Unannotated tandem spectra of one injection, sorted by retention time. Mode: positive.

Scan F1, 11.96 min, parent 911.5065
127.0319 25
157.1015 25
223.1395 35
313.2692 24
323.1908 25
389.3399 27
401.2747 24
494.5631 34
494.6038 32
495.5745 24
497.3116 165
498.3131 55
519.2967 55
520.3073 23
569.2613 40
632.2440 23
643.1544 23
773.3873 23
774.3876 30
775.2796 24
775.5380 999
776.2941 24
776.5408 568
777.5478 156
778.5349 58
779.2715 23
866.5261 24
909.7062 38

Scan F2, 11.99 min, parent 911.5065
135.1128 74
239.1158 69
311.1452 85
335.2580 76
354.2365 65
357.2096 107
375.2242 63
396.2174 79
433.3137 72
473.2987 74
475.3230 65
494.5553 85
497.3043 169
500.3255 77
519.2947 171
528.2810 69
555.2457 69
582.2331 70
636.8726 65
765.0740 70
775.5330 999
776.5330 564
777.5444 160
779.6047 85
848.4663 69
865.5089 95
907.6752 100
909.7661 67

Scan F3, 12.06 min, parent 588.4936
109.0982 95
149.1305 48
161.1349 49
163.1580 53
233.2242 55
239.2372 54
261.2182 221
262.2244 55
288.2726 87
293.2139 54
313.2707 408
314.2755 131
318.2518 50
335.2570 449
335.2893 59
336.2572 50
353.2473 47
500.4355 47
512.5114 47
521.0446 50
554.4830 53
573.4855 263
580.1923 49
584.8616 50
585.4436 49
585.5606 49
586.4904 159
588.4954 999

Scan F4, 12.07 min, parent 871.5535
158.9656 81
177.0238 71
201.0888 79
230.0647 73
241.0735 90
249.1784 70
313.2263 98
448.2543 71
465.3594 79
480.5302 71
519.2933 84
523.3192 115
524.3331 74
564.3754 101
593.2714 96
620.5124 74
737.5139 163
738.5056 87
755.6031 73
800.5474 85
801.5471 999
802.5496 373
803.5554 212
805.5906 99
823.5269 198
868.6533 81
869.5358 107
871.5560 825

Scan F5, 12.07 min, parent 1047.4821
226.9447 119
262.1426 83
305.1768 81
383.2620 81
384.3694 92
459.8244 88
498.3006 161
519.3242 81
534.4870 211
535.4811 167
537.3074 125
537.4086 88
541.2914 100
559.2853 146
603.1049 106
660.3699 79
662.8938 86
737.5663 79
775.5339 999
776.5317 500
777.5455 142
797.5092 179
798.5125 96
865.4928 129
933.4868 86
1001.4700 232
1002.4734 117
1043.7134 106

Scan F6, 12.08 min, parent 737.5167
107.0850 23
135.1174 25
142.9409 22
185.0361 38
226.9543 25
251.2348 29
285.2479 30
287.2484 24
311.2680 29
325.2631 37
385.1667 22
394.1835 24
465.2661 26
469.2787 145
470.2847 55
471.2856 43
494.5613 39
498.9087 34
509.3122 82
510.3099 41
523.5886 29
588.4909 24
601.4890 37
685.4524 28
692.4686 23
735.4236 25
735.4982 106
737.5176 999

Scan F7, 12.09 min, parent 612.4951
152.0270 48
197.1293 48
199.1296 53
236.1244 47
237.1592 47
270.1502 43
287.1963 54
346.2785 49
347.2771 49
360.2970 49
391.1978 46
480.3175 44
524.5910 50
531.4788 62
538.6194 48
548.5069 51
569.3856 89
593.3701 46
606.4788 48
609.5323 79
610.4366 41
610.5024 48
612.4933 999

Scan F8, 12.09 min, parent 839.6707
173.0795 49
177.1361 33
179.1184 29
226.9523 92
259.0817 29
277.1441 61
277.1692 28
281.0638 31
291.1895 74
294.9348 35
299.0728 41
497.3085 178
519.2917 87
537.0961 32
537.3079 64
549.4984 53
566.9028 52
586.4532 37
702.9252 36
773.5123 36
774.5258 43
775.5325 999
776.5381 361
777.5453 122
797.5034 37
798.5234 45
837.5784 57
839.6761 260

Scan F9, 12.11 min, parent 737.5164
127.0403 26
169.0939 28
171.0666 26
203.0501 26
206.0475 26
226.9549 43
243.0841 50
262.2530 32
412.3486 26
420.2879 28
420.3573 26
465.0132 28
469.2773 236
470.2801 65
485.3649 32
495.2981 35
509.3083 91
511.3106 26
551.3210 29
566.3553 31
588.4917 40
663.4802 26
668.3853 29
724.5456 27
733.9030 27
734.5394 31
735.9507 38
737.5172 999

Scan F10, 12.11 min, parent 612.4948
97.1011 80
158.9624 100
226.9545 96
255.2798 98
256.2730 84
267.2272 92
270.3042 78
286.3169 78
381.1775 74
416.3149 108
479.3544 92
492.5651 80
496.5753 80
530.4611 106
548.4948 55
569.4019 82
597.4210 92
608.6985 68
609.4044 55
609.5108 96
609.6729 51
610.4321 68
610.5001 84
612.4979 999

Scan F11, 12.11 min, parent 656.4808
257.1021 38
284.2997 53
313.8969 41
324.1133 39
334.2713 40
340.3613 39
342.2344 50
406.2008 32
473.2557 50
524.4456 41
556.4661 39
560.5536 55
588.4963 999
589.5037 276
590.5048 78
591.5126 33
593.6033 37
610.4811 101
611.4673 33
621.3922 45
639.6083 41
653.5045 67
653.5558 41
654.4900 27
654.5475 31

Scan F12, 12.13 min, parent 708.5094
338.1973 70
383.1422 90
439.2065 162
440.2104 207
495.2663 999
496.2675 109
551.3253 390
552.3362 122
554.3506 72
557.2488 80
575.1360 80
603.4080 65
607.3799 77
608.3900 98
637.4148 80
638.4000 81
639.4101 70
642.4135 84
646.4443 68
646.9657 80
663.4518 404
664.4507 218
665.4498 112
705.3865 124
705.4684 98
706.4231 169
706.9164 117
708.5103 481

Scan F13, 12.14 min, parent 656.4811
182.9649 72
230.1583 80
311.2357 94
328.2822 62
342.2319 64
377.2307 57
429.1959 75
429.3567 72
508.4013 65
522.5950 68
587.4734 64
588.4938 999
589.4926 368
590.5014 116
591.5036 97
610.4750 127
618.4269 62
623.8785 57
636.5546 57
640.4976 62
653.4345 57
653.5320 46
653.5669 57
654.4858 57
654.5491 175
656.4841 64

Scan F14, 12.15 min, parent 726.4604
685.4354 999
686.4382 416
687.4407 103

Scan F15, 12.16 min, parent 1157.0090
162.8220 32
226.9482 40
227.9594 34
242.9313 30
249.1439 33
294.9854 36
363.1770 28
363.9436 34
430.9171 58
490.4192 27
492.5399 32
493.4210 27
494.5637 999
494.7522 30
495.5685 594
496.5684 74
498.8998 29
522.5905 30
531.2712 35
531.4456 30
749.5231 43
775.5390 36
776.5246 29
862.2601 28
986.3652 33
1149.4022 32
1153.2788 47
1157.0074 110

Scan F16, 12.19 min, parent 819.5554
157.0873 110
158.9626 95
160.0982 141
162.1142 99
226.9537 99
291.1895 113
298.2178 113
469.2783 186
470.2765 150
479.2439 99
499.3141 115
519.3060 113
541.3371 190
592.3723 106
615.2730 102
685.4336 447
686.4375 267
724.5218 99
735.4813 106
747.4824 137
748.4888 108
749.5156 999
750.5129 305
751.5198 329
773.5016 113
817.5326 110
817.6175 166
819.5541 696

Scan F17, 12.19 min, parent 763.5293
100.0750 98
149.1337 92
151.0772 110
183.0753 92
243.0879 90
250.1565 92
273.1544 86
351.2898 90
377.3273 94
378.1745 100
410.2040 90
469.2779 225
489.4234 88
492.3604 90
496.2702 94
507.2754 86
509.3139 88
521.3036 114
535.3112 104
548.3652 92
685.4127 102
698.5347 90
723.5712 102
724.5613 145
745.8434 98
760.5473 125
761.7047 106
763.5312 999

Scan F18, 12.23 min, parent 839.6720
137.1454 45
184.9286 41
226.9994 152
291.2525 68
363.0021 96
497.4097 245
519.4005 91
558.5232 41
559.4033 100
567.0108 55
583.5579 61
588.4905 42
632.5572 44
637.5402 64
643.5939 44
703.0231 92
773.7350 49
774.6787 57
775.0547 57
775.6951 999
776.6987 437
777.6954 74
778.4341 41
797.6786 95
811.7897 42
836.8012 61
837.7402 64
839.6696 154

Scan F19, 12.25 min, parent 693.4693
141.0865 257
158.9946 371
163.0680 304
349.3081 257
370.3481 288
391.3267 680
409.3464 319
410.3438 257
421.0130 268
422.9676 283
431.0026 356
465.3597 999
466.4124 247
489.0214 268
621.5623 412
622.5503 500
623.5459 309
657.5365 283
658.5782 252
662.0922 273
664.6044 252
689.5537 252
689.6347 371
690.6041 350
690.6902 278
690.9216 628
691.6093 706
691.9211 330

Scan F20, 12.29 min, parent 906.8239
226.9573 369
249.1569 107
294.9483 117
362.9199 183
367.2322 96
430.9190 128
497.3141 179
498.3036 149
498.9013 100
500.9174 98
519.2927 100
522.6232 98
546.2492 102
566.8926 126
582.2244 126
625.2564 96
625.3301 119
631.2482 294
634.8757 371
637.4018 128
699.5780 102
739.5798 113
770.8402 119
773.5336 98
775.5323 999
776.5403 366
839.5034 190
841.7538 113

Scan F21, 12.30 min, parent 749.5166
175.1515 30
185.0434 29
186.0472 31
211.2061 32
226.9473 74
244.1648 31
251.0927 31
313.2688 40
362.2526 31
469.2785 123
470.2724 50
494.5587 80
495.2866 60
498.3436 39
521.3088 56
685.4311 54
693.3403 39
694.3600 32
700.5679 32
709.3809 198
710.3789 309
711.3768 184
712.3845 85
746.8485 64
747.5040 85
747.6359 34
747.8497 61
749.5176 999

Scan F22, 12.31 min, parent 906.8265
226.9509 692
249.1662 106
263.1171 181
358.2256 106
367.1520 122
430.9187 122
461.3671 118
494.5663 118
497.3110 165
552.5143 111
566.3592 106
613.4783 147
632.4152 147
638.4377 104
639.5218 118
651.4556 113
659.3024 104
702.8597 147
702.9141 104
739.5688 127
770.8423 124
775.5337 999
776.5322 378
821.6471 104
902.8027 138
903.6755 156
904.3792 147
906.8345 115

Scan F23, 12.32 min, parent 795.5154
136.0767 11
136.1096 15
142.9384 10
163.0363 10
226.9514 23
227.9610 10
243.9439 9
385.2366 10
451.0791 10
465.2480 13
465.3256 11
467.2730 41
468.2897 25
491.2753 61
492.2826 21
493.2904 17
497.3058 25
537.2755 10
625.3665 10
711.4837 12
726.5222 13
758.4700 11
791.4921 10
791.8833 9
792.5897 16
793.5231 24
793.6888 14
795.5168 999

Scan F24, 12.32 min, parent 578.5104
124.0096 60
137.0513 60
138.0293 59
141.1025 76
262.2589 50
280.2630 57
282.3142 57
284.2891 66
298.3041 53
334.2488 73
371.1595 51
393.2668 63
441.1246 53
464.5231 64
480.5179 87
484.1326 53
492.5448 67
510.5673 53
535.4685 50
560.5101 56
562.9679 63
564.4848 56
575.3801 53
575.8146 56
576.3806 53
576.4142 54
576.4946 163
578.5094 999

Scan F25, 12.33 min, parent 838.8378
149.1364 68
180.1572 62
226.9489 183
249.0091 73
259.0785 64
281.1200 67
291.1920 130
383.3676 62
430.9073 72
431.9387 71
497.3061 308
498.8944 103
537.2826 59
561.4813 59
566.8823 139
578.5115 73
584.4305 62
585.4404 120
634.4359 68
634.9049 91
702.8596 194
718.5882 64
770.8534 77
774.4360 66
775.5324 999
775.6852 90
776.5338 308
836.6255 62

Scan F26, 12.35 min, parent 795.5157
136.1374 172
163.0646 211
226.9898 445
287.2822 178
293.1339 162
313.3233 999
314.3246 256
351.2889 185
408.3322 182
424.3050 195
446.3730 169
465.3356 399
467.3562 769
468.3528 230
491.3540 886
492.3616 535
493.3734 396
494.3778 295
497.3897 704
543.3964 256
545.4020 393
594.4711 169
791.6427 250
792.6445 191
792.7719 188
793.6399 191
793.7221 328
793.7736 188

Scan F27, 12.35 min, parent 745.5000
85.0420 250
127.1197 343
145.0716 273
163.0647 476
207.2062 273
226.9881 261
235.1767 261
261.2562 261
263.1664 360
285.2978 296
321.3063 244
393.3604 325
441.3240 273
443.3484 999
444.3535 389
465.3358 354
469.3532 709
485.3576 267
495.6511 319
518.4007 256
521.3935 616
534.3382 285
607.5045 488
676.5723 267
678.6170 273
693.4718 290
709.4997 616
743.7284 959

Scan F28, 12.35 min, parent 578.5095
142.9671 709
183.0927 523
226.9860 639
261.0310 453
264.3087 453
275.2838 441
276.3085 592
280.3066 523
309.3811 476
311.3444 441
376.9967 418
393.3130 441
405.2970 418
412.8334 557
435.4227 557
474.4000 441
475.4845 511
489.5237 407
503.5906 314
520.6828 546
560.6011 325
561.3679 418
561.5942 453
575.4879 476
575.5948 383
576.5037 441
576.5861 999
576.9709 569

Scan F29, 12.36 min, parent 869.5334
226.9877 31
240.2742 29
250.1735 29
299.1178 30
301.2249 31
390.3318 46
474.3870 36
497.3912 183
498.3958 74
533.3327 65
545.3995 30
546.4012 42
566.9897 46
593.3645 33
640.6309 31
647.0655 32
733.7279 32
799.6807 65
800.6710 54
801.6832 999
802.6848 635
803.6898 158
823.6553 52
824.6706 49
855.8361 33
866.8948 28
867.6983 35
867.8503 44

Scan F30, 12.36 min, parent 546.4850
149.1516 519
226.9890 822
305.1901 519
306.2272 443
323.2788 506
325.1174 595
403.9477 506
458.3154 493
461.2861 443
479.4163 683
484.4765 531
502.5827 999
503.5865 481
504.5934 354
507.4283 569
530.5856 557
543.4899 709
544.5866 696
544.6373 329

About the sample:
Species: Cyanobacteria
Instrument: maXis
Preparation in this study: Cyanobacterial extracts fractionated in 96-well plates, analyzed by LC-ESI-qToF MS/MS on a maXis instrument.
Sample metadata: method: LC-ESI-qToF MS/MS, maXis
Study: Cyanobacteria
MassIVE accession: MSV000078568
